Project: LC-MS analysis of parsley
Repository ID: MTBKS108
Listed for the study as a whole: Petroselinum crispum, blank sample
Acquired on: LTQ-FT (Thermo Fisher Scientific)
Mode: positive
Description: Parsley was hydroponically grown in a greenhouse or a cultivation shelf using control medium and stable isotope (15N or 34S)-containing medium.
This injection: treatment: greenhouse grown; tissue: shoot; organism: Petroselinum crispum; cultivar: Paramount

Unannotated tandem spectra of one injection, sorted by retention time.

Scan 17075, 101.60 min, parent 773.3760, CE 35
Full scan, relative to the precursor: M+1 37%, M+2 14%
756.5582:100 733.6521:36 732.2344:44 731.5139:21 716.3287:90 665.1025:29 658.5461:50 630.7133:18 627.2139:32 613.6676:31 605.7017:66 558.3014:11 531.4749:30 360.9780:16 299.2167:14

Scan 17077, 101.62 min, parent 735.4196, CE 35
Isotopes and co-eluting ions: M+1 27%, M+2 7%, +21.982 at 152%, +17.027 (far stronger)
717.4792:100 716.6669:33 715.9324:11 713.6670:29 699.5643:22 693.0105:13 688.1413:29 677.0868:44 676.4511:26 657.8456:13 648.1646:11 643.4630:28 634.4529:17 622.7346:17 621.7086:11 583.7537:10 581.7321:41 573.2957:9 572.3288:21 565.8563:13 506.3936:22 504.5070:20 452.2509:18 391.3301:14 380.7792:33 248.8076:20

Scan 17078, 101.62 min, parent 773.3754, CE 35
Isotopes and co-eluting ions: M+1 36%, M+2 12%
756.3783:100 747.6746:37 717.5361:42 714.5923:41 675.3083:40 633.2133:24 628.5176:65 593.5980:28 531.6075:45 510.2175:60 474.3735:61 445.9196:19 444.5314:66 389.4486:87 380.9749:59 306.7709:73 277.2423:65

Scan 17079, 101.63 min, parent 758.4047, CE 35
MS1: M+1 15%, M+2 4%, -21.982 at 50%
758.3820:25 757.4750:100

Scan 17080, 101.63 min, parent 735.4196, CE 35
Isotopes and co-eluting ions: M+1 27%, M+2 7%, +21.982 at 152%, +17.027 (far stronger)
719.3151:30 718.6646:90 717.5317:59 675.8926:33 582.2216:60 559.5378:43 553.6600:38 547.7893:54 522.2526:69 505.2689:30 449.2879:67 442.2189:25 379.2988:71 371.4102:100 255.1679:43

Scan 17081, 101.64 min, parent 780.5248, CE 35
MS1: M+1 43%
763.4424:100 760.9387:22 728.1683:17 721.8011:32 708.8151:16 707.1728:22 705.3774:19 693.4493:38 650.5145:27 647.3617:19 637.5051:22 627.2697:26 625.3651:17 571.5004:38 542.3387:20 445.4276:21 397.4661:18 387.3438:15 369.3121:16 367.2495:16 331.2683:18 309.1669:28 295.1047:16 264.9238:17 263.2645:43 253.1950:18 252.1559:29 250.9302:17

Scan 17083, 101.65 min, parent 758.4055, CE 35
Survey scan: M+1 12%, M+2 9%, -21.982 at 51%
758.4321:24 757.5009:100

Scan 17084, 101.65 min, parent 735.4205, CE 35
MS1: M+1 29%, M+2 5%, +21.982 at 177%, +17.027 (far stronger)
720.1928:79 718.6577:96 717.5223:50 676.9169:44 675.3068:94 649.2479:44 644.9604:38 635.3271:44 627.2122:41 604.1721:50 581.4868:53 564.2714:35 550.5757:44 548.5618:61 539.5412:47 511.6550:38 498.3470:52 483.2979:63 459.6706:55 451.5439:50 441.4692:70 432.0591:50 405.3240:100 351.9995:58 338.2162:35 309.2957:35 271.0417:51 261.9530:35

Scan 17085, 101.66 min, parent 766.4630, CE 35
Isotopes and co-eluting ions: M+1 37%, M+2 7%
749.6545:11 748.5513:22 735.7475:15 724.6017:8 722.1968:13 661.3937:12 635.3471:14 517.0385:11 482.7253:14 435.3674:8 409.2972:8 398.2725:9 396.9669:13 351.1326:15 343.3991:8 338.8121:8 338.1836:16 306.9785:22 306.3286:10 302.8018:9 294.9446:10 279.3275:10 265.0101:44 263.0855:100 251.1480:52 234.8468:47 221.1245:98 218.9432:42

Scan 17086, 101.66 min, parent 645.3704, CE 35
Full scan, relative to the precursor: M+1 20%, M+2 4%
628.2524:12 627.3820:100 617.3348:8 609.5018:12 603.2962:6 601.3141:18 599.4191:22 589.3244:9 587.4889:22 585.6068:17 571.2737:9 561.5200:11 557.6252:28 555.3363:7 543.5095:8 525.2642:7 499.3975:7 487.1249:6 447.4694:6 445.5330:23 432.9669:6 387.7947:8 359.4382:14 355.3795:6 311.1589:16 247.1434:10 191.0592:8 184.9190:6

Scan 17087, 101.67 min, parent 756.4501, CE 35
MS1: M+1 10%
699.5726:38 681.4482:22 495.2557:100 477.2255:23 407.3037:18 389.3397:19 368.2497:24 352.4130:20 323.8644:17 309.0925:48 307.0640:15 297.1599:24 278.8848:21 267.0955:33 266.0846:54 264.9717:78 264.0860:47 262.9314:39 254.0788:41 253.2026:49 250.9904:21 240.1518:20 237.1010:15 236.0760:30 235.1795:22 224.0829:18 223.0717:52 221.1137:21

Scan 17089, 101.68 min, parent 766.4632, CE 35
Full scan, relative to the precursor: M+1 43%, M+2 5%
749.2896:13 748.6638:17 748.0590:12 747.0746:56 735.6291:13 724.5945:15 721.4922:16 635.3773:22 633.5661:11 517.2703:10 502.4095:12 498.4401:9 491.3408:17 488.9827:14 482.9922:9 367.2249:10 349.1979:10 333.1219:10 309.0996:45 299.2584:9 294.8745:17 278.9440:19 264.9655:17 263.0014:100 251.1253:68 235.1484:27 220.9318:28 219.1178:16

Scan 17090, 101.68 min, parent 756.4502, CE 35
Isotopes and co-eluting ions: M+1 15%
737.2972:28 699.6334:92 681.4964:64 655.5482:42 609.2081:24 495.3329:86 451.3318:24 370.0313:28 369.2463:33 368.2222:41 367.3135:28 325.1588:65 324.1443:27 323.1990:39 309.0789:58 308.3609:55 301.3308:38 278.9344:23 267.9393:37 265.0849:100 264.0612:77 263.0778:66 254.9512:24 253.2090:91 251.0625:78 237.0568:70 235.9850:44 234.9838:43

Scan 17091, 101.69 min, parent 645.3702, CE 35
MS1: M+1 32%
627.6856:44 626.9883:100 617.6136:18 613.2394:28 611.1533:13 609.3987:15 601.4890:37 599.6102:26 587.6157:83 586.9248:44 585.3659:48 583.1247:22 571.1155:45 555.6069:20 547.5468:14 545.5240:24 515.2289:19 513.1674:13 477.7460:16 474.4055:14 465.1259:13 459.1810:16 440.9824:12 347.2781:22 341.1628:19 337.0389:14 297.0682:14 241.0307:13

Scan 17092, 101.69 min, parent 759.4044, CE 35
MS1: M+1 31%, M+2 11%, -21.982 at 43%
759.4782:25 758.5031:100

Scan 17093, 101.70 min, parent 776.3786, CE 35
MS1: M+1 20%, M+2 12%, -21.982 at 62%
772.5239:14 758.5416:23 757.5870:87 745.9719:35 731.3585:22 717.5714:25 715.6091:100 703.0716:16 674.6584:14 673.2991:25 625.6525:12 593.4505:19 587.2432:28 573.4202:14 509.1880:54 501.6778:21 374.2173:18 367.2203:22 319.2404:33

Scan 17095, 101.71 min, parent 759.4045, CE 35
759.4468:28 758.4434:100

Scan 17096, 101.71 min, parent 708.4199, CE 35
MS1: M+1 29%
690.4604:33 689.0372:35 663.4222:100 648.4764:45 625.2850:37 619.6025:23 604.1672:31 593.5433:61 585.2041:30 568.4808:53 543.7894:41 536.6773:32 531.5392:67 521.3184:48 515.4553:47 501.7381:51 462.7584:76 415.7705:29 403.2964:69 383.1876:30 375.1462:35 366.9305:53 322.6909:35 306.8086:23 278.8934:87 276.8169:49 251.1774:71 218.8958:70

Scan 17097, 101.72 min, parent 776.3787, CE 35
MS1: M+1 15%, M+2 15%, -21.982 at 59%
759.5949:12 758.5186:100 745.8925:21 720.6743:20 717.5503:50 716.7495:26 715.8899:45 704.1349:12 679.5033:8 669.8654:35 656.7468:42 647.4954:30 534.6604:14 524.2076:9 523.4348:10 506.7543:12 493.5414:22 477.1020:19 386.4184:18 373.1251:14 341.6635:11 326.1806:17 273.9173:17 270.8319:9

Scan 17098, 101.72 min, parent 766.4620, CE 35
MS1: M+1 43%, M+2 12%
749.7404:23 749.0328:34 707.2751:15 635.4388:25 619.6557:13 577.4754:17 533.4884:25 517.2463:15 496.5878:17 491.3309:40 461.2407:28 454.9645:15 436.4801:18 429.4188:14 367.0502:49 323.2480:25 307.0455:20 304.8061:21 279.1582:33 265.9266:13 265.0119:21 263.0783:92 256.0522:15 252.2203:17 251.2278:100 235.0979:33 222.2398:47 221.0702:82

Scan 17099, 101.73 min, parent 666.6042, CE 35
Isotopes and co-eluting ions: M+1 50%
649.4500:47 648.4439:100 635.5692:19 631.3163:8 623.4901:12 620.3765:17 610.4098:72 609.6510:54 608.3887:22 606.6403:9 592.4916:10 559.6191:8 554.2670:22 553.5095:17 507.4660:9 458.6893:16 451.0444:8 417.4684:8 415.0046:10 414.2935:9 410.4787:11 405.1514:15 397.9085:9 392.8704:11 387.7261:9 325.1869:9 311.3349:55 280.2320:9

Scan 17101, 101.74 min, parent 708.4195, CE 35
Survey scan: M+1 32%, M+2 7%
663.3468:70 607.2551:7 600.7720:13 599.6014:5 429.1144:9 410.8146:11 407.0040:7 394.9800:11 392.9385:5 367.0606:40 364.8757:10 350.8868:14 338.8344:7 322.9362:40 320.8086:6 309.1131:14 307.0167:13 294.9797:21 278.9741:44 276.9945:9 265.0518:16 263.0005:89 251.0890:100 236.9499:6 235.0640:71 221.1521:50 219.0005:61 207.0850:48

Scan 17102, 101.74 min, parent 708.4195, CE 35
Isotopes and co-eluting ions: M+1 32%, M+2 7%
663.3921:12 600.8821:14 429.1994:5 413.0856:4 410.9213:8 394.6777:5 366.9004:26 350.8533:10 350.0563:4 338.9335:9 323.9261:4 322.9612:33 309.0895:6 306.8987:19 294.9848:12 278.8839:26 264.9902:14 264.0725:8 263.0050:56 252.1102:9 251.0275:100 237.0566:5 234.9726:49 222.1438:4 221.1110:23 220.2067:5 218.9415:38 207.0106:29

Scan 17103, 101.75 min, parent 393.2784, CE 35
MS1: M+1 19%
378.3089:4 375.2167:100 365.2815:12 357.3017:3 347.2642:20 334.3378:2 331.1910:7 317.0111:6 309.2610:8 308.1623:4 293.2206:16 291.3497:4 281.3107:4 261.1971:8 249.2416:9 239.2874:2 235.1735:2 231.1295:4 225.2413:6 223.9934:2 221.2049:3 213.1826:4 207.1827:7 188.0609:4 183.1638:4 171.2169:6 151.1592:2 132.9764:2

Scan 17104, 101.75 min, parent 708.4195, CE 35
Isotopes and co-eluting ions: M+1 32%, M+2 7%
693.7021:41 692.2512:49 665.5202:51 636.4695:100 606.3430:25 593.3693:29 578.1312:58 566.4454:22 461.9585:28 451.4321:33 440.0546:20 366.9453:25 326.9262:35 324.0626:33 309.1491:40 263.0291:51 252.0911:34 236.1434:29 234.7756:50 219.1723:36 208.9106:38 206.8665:38

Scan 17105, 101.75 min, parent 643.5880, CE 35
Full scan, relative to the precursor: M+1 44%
625.5117:100 587.4970:16 585.7115:37 585.0768:62 583.5525:18 569.3575:17 558.6755:12 556.4009:18 550.4149:11 545.5790:9 543.6320:11 541.0792:8 487.4144:9 480.5621:7 441.2631:8 434.2698:19 421.1750:8 420.0456:13 411.4661:11 403.2449:8 367.4287:7 365.1248:8 355.4168:7 349.2921:7 327.2924:8 319.3832:9 284.3102:8 279.1250:10

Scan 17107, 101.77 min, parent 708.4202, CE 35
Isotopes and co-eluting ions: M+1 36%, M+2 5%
663.4145:8 601.0535:5 600.3726:7 429.1867:6 412.9352:3 410.9586:11 394.9154:6 394.2913:3 366.9957:29 365.0820:7 350.8574:18 338.7712:11 322.9772:37 321.1226:4 309.1529:8 306.8876:18 295.0551:17 278.9053:28 265.1071:10 264.1668:6 263.0546:73 252.0975:6 251.0091:100 237.1567:4 234.8991:59 221.0045:37 219.0263:47 207.0016:25

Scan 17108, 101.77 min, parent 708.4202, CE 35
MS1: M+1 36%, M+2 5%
692.3491:20 429.1605:16 412.2452:19 368.0010:30 367.0272:21 324.8406:16 323.1808:28 308.8963:29 307.9081:24 306.8687:23 297.2656:24 279.0797:57 264.9901:70 264.1872:90 263.0998:86 253.1630:100 251.9715:56 251.0374:75 236.8208:36 235.8720:46 235.0089:63 223.1329:53 222.0721:31 221.0880:82 220.0712:58 218.9504:36 209.0300:15 207.0039:32

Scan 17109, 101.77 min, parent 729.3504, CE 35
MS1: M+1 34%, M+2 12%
711.7411:14 711.0421:100 693.1013:15 682.6237:17 675.9007:27 669.5079:22 668.3912:24 667.5394:26 629.6850:11 615.6432:12 599.4969:14 597.4634:16 596.5034:38 455.3939:12 452.1804:12 434.2092:14 430.2737:11 393.3043:22 385.2290:8 369.3884:9 357.1396:15 345.1283:16 336.9338:11 323.2454:21 304.8952:23 272.1500:13 271.0703:13 263.2344:15

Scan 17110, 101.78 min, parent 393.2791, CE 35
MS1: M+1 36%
391.0898:4 377.3161:12 375.3086:100 363.1870:6 357.3471:8 349.4276:8 347.2320:4 337.3297:7 335.3030:8 329.3906:5 310.0523:8 309.0904:8 301.1844:4 290.9395:7 289.2543:7 279.3465:5 276.9874:4 269.2709:4 253.0748:4 252.2170:7 236.2438:4 235.1758:10 225.2714:3 209.0858:8 187.0406:7 183.1490:7 159.1307:4 140.9965:6

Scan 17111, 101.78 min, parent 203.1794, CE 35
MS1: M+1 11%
175.1336:6 161.0362:21 147.0264:100 133.0202:67 123.0447:4 121.0974:6 118.9714:14 108.9921:11 107.0224:4 104.9293:9 94.9276:10 80.9910:9

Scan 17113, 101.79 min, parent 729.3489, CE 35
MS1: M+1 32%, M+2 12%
711.3654:100 710.6685:68 683.3786:29 671.2630:28 668.6921:28 667.6834:60 666.8089:18 657.8190:20 651.5283:33 641.6120:30 638.4376:32 629.7224:35 626.3575:31 609.5104:29 596.6553:26 589.0695:38 561.3762:21 559.1305:24 542.3216:22 512.6078:17 481.1868:32 469.5167:20 453.1499:25 429.3318:30 421.2445:17 349.3742:37 316.6741:21 245.2276:20

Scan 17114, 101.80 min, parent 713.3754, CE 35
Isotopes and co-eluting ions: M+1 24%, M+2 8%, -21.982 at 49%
694.8596:60 567.3834:56 451.3256:100 265.1077:53

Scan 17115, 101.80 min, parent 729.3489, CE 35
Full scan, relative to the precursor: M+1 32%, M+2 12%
712.8500:100 711.5601:92 686.5329:24 672.5862:78 671.5163:67 669.4711:34 657.3649:44 655.4103:31 639.4963:36 602.3855:51 599.1849:22 597.4666:35 591.6249:27 589.9440:35 572.3680:24 560.5141:25 555.5902:46 554.2198:48 541.5776:37 517.5673:56 497.6786:22 473.5427:43 461.2851:40 437.2789:49 424.3306:23 342.1000:46 265.1502:42 217.0951:23

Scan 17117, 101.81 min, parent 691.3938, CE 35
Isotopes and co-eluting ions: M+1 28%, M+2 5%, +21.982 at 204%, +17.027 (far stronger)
673.3292:51 663.1161:44 647.5166:16 644.8821:25 631.6737:33 629.8270:52 619.8895:33 614.5800:100 603.5155:11 579.4977:57 564.3716:18 562.8284:31 532.5157:57 527.6883:23 521.5273:43 514.9880:16 475.2517:30 467.4128:25 432.4484:16 345.3318:26 247.8937:18

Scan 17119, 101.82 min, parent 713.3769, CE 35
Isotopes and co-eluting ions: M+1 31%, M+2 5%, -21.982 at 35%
656.4774:53 655.4393:48 451.3124:100

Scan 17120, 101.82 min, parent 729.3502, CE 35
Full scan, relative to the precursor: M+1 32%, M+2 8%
712.7737:46 712.0763:26 700.9649:30 671.8297:71 657.8086:69 655.6185:21 653.1190:27 646.7803:16 614.5802:41 594.8137:100 589.5505:16 588.7652:40 567.0914:50 532.4193:26 502.6570:75 500.4942:46 499.4411:47 495.3401:46 478.0937:19 473.4764:45 459.2354:26 458.4263:25 433.1549:67 397.4733:28 395.3671:52 371.2706:29

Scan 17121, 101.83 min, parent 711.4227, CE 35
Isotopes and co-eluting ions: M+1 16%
369.0656:30 367.1273:33 325.0486:39 324.0249:50 322.8481:63 308.9644:29 297.0063:22 295.0100:32 280.7933:22 279.8359:31 278.9088:58 266.0220:25 265.0869:84 264.2193:66 262.9844:74 253.0814:98 252.2259:72 251.0242:100 237.0432:42 235.8025:46 235.0280:85 223.1239:49 222.0653:31 221.1077:63 220.1354:45 218.9616:50 209.0991:38 207.0995:32

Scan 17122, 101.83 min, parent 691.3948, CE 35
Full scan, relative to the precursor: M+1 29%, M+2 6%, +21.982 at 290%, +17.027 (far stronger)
675.5895:56 672.8509:100 649.7850:24 645.9995:22 632.3205:30 631.5751:53 617.3456:39 601.1626:16 536.5331:25 499.5278:25 497.6696:18 468.0735:15 441.4564:41 436.8394:63 382.9453:21 359.2905:18 334.0111:30 308.1613:16 200.1438:19

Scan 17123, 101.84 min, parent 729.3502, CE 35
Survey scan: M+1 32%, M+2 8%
713.5142:100 712.3806:87 699.4718:33 695.1310:32 686.6995:9 673.4235:13 672.7064:26 670.4038:16 669.4520:13 647.5536:24 642.2675:14 619.1412:21 617.3300:58 613.7371:27 603.0074:23 582.8046:11 579.3965:34 521.4421:27 520.4887:13 519.2513:29 503.7537:9 481.4450:14 469.4622:19 453.2599:57 417.3108:13 397.4157:9 353.3454:18 293.2368:11

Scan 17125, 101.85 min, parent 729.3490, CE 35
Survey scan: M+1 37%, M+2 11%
713.6498:46 712.6524:68 675.7222:34 673.5555:45 672.7890:66 671.4750:35 667.9112:20 658.2061:20 643.5486:100 629.5386:18 617.2714:27 587.5096:17 581.4079:18 579.0242:18 576.6373:42 572.6091:26 520.5372:28 519.2638:60 463.4895:53 457.2419:37 453.3975:42 397.3606:40 384.4579:18 374.0045:28 333.3789:28 294.2173:23 286.9131:18 225.2414:21

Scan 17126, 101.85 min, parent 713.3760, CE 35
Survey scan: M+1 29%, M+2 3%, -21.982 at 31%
451.3337:100

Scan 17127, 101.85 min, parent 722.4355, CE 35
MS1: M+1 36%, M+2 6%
706.8066:25 703.6399:70 691.3585:17 690.5213:12 688.3971:10 685.8569:16 577.8837:20 573.4965:20 551.9101:8 526.2230:12 441.1622:15 391.2267:10 366.9330:35 339.1350:16 322.7570:12 295.1666:11 265.2091:57 263.1917:64 250.8286:100 235.2611:92 221.0840:64 219.0139:14 206.8236:13

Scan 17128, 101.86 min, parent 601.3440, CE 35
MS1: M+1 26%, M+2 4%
584.6391:37 583.3887:100 573.4032:40 565.5627:21 555.6600:17 553.7094:21 545.4805:27 543.5570:17 513.8793:22 507.8869:18 504.5048:28 487.4828:22 459.1493:15 439.7058:14 415.0165:17 403.0990:21 399.7213:39 393.4225:61 391.3116:26 387.2882:26 375.1599:34 351.2233:33 345.3327:18 337.1149:17 306.7387:53 265.1714:19 253.1249:25 197.2002:34

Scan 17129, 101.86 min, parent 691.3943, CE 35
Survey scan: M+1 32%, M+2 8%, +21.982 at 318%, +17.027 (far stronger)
674.6366:25 673.8795:100 663.6754:14 656.8784:12 645.4528:27 633.6448:30 631.6144:41 604.8568:51 588.2750:9 575.5031:27 572.3919:39 538.8231:35 511.4604:21 501.6075:43 494.1722:26 471.2927:21 419.4333:14 399.9868:11 395.9174:23 360.9743:16 296.9321:10

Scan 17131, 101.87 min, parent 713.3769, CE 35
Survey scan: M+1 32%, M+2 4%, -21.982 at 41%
713.4370:100

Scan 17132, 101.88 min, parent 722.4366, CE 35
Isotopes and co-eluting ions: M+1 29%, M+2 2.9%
704.4917:7 703.6613:20 633.7549:10 632.5695:11 631.3138:8 617.8593:14 602.4474:8 578.2394:12 498.1545:7 488.9947:10 453.2004:11 435.0704:9 402.3817:12 396.7612:7 395.1077:10 365.0897:10 323.3038:7 311.3428:8 297.0998:23 295.1260:9 279.0735:7 264.9425:18 263.1133:69 251.0183:100 234.9142:25 221.0410:75 218.9432:27 217.1365:10

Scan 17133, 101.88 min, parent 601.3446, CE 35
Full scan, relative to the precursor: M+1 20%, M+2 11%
597.0088:8 583.6054:100 582.9747:9 573.1912:12 557.3962:27 555.4893:4 545.4078:20 543.4487:23 533.2260:6 512.7222:6 511.1877:12 509.8478:5 493.0609:4 467.0640:30 458.5172:4 451.0450:7 433.3366:3 394.2953:6 393.1202:8 375.3627:5 325.8797:15 312.3332:3 310.3315:7 309.3494:6 295.1573:7 263.1591:6 222.9659:5 221.1209:4

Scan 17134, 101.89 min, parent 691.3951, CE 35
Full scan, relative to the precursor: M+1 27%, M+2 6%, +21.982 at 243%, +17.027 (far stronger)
685.6393:23 675.5400:21 674.6718:46 673.5164:100 661.1889:16 636.6601:36 634.4529:14 621.1693:15 610.7546:17 588.3912:16 572.1212:26 561.4915:13 545.5748:10 529.4880:22 500.4121:26 495.7325:14 466.1104:18 448.2609:31 439.1799:6 367.2991:12 366.2525:13 319.0914:11 276.7781:19 221.9499:32

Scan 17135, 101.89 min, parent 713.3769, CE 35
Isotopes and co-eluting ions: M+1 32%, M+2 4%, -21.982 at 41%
698.7219:18 697.0449:9 657.5212:11 656.3216:25 639.5240:22 613.4029:20 612.6169:14 611.3508:15 569.5484:14 568.6901:29 525.2210:8 523.4944:9 507.0439:12 453.4797:13 452.8600:14 452.2274:39 451.1523:100 433.3694:11 408.5018:19 407.3183:12 389.1064:8 366.2466:10 363.2260:16 346.2996:23 345.3441:15 275.0661:10 237.1777:10 225.2423:9

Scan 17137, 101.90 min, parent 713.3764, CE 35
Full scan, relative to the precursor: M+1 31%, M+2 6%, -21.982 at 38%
697.8016:16 696.6502:27 683.6862:11 672.5781:15 657.3569:19 638.2283:36 614.6415:16 612.4478:18 595.4232:15 570.3586:20 568.4335:25 524.3534:44 523.4517:28 506.5261:11 481.3310:11 480.5032:15 454.5196:14 453.3466:43 452.3285:100 451.4485:75 449.7718:23 434.5065:19 407.3691:39 380.3207:17 345.2689:20 296.8587:15 239.0185:21 219.2664:11
